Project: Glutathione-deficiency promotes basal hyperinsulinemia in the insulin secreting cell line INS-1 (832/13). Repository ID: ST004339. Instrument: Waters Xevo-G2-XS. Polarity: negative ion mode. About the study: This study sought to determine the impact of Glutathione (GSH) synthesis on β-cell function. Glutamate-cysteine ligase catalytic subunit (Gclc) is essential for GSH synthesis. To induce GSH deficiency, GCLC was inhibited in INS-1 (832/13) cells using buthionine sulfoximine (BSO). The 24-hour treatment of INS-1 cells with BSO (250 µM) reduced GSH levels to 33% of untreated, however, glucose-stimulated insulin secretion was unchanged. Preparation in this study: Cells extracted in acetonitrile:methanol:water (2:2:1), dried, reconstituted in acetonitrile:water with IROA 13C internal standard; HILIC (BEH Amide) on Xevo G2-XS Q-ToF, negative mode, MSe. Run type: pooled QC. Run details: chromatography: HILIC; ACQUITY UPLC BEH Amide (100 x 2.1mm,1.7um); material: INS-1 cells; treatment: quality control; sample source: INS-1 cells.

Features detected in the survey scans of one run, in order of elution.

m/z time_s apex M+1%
1042.779 262 8.0e3 30
1068.706 262 7.6e3 -
451.410 262 6.9e3 -
139.975 262 6.8e3 -
918.760 262 6.5e3 -
1114.711 262 6.2e3 -
590.835 263 9.6e3 -
833.885 263 1.2e4 25
690.808 263 6.2e3 -
539.949 263 9.1e4 11
637.928 263 3.6e4 16
735.906 263 2.9e4 18
819.871 263 8.8e3 -
343.998 264 3.1e4 10
525.935 264 3.0e4 12
623.913 264 1.7e4 -
721.891 264 1.6e4 -
429.957 264 7.8e3 -
723.886 264 7.5e3 -
625.912 264 7.2e3 -
427.958 264 3.2e4 -
329.982 264 7.9e3 -
628.985 264 6.5e3 22
531.002 265 8.8e3 19
150.039 265 1.5e4 7
230.047 265 8.9e3 -
299.138 266 8.8e3 18
232.004 266 8.2e4 7
251.071 266 1.6e4 -
168.031 266 6.8e3 -
319.081 267 1.8e4 -
216.031 267 9.8e3 -
355.119 268 6.9e3 -
248.993 269 1.9e4 7
181.994 269 1.4e4 8
139.985 269 1.2e4 -
221.976 269 7.1e3 -
139.982 270 1.2e4 -
190.036 270 9.2e3 16
302.036 270 2.3e4 23
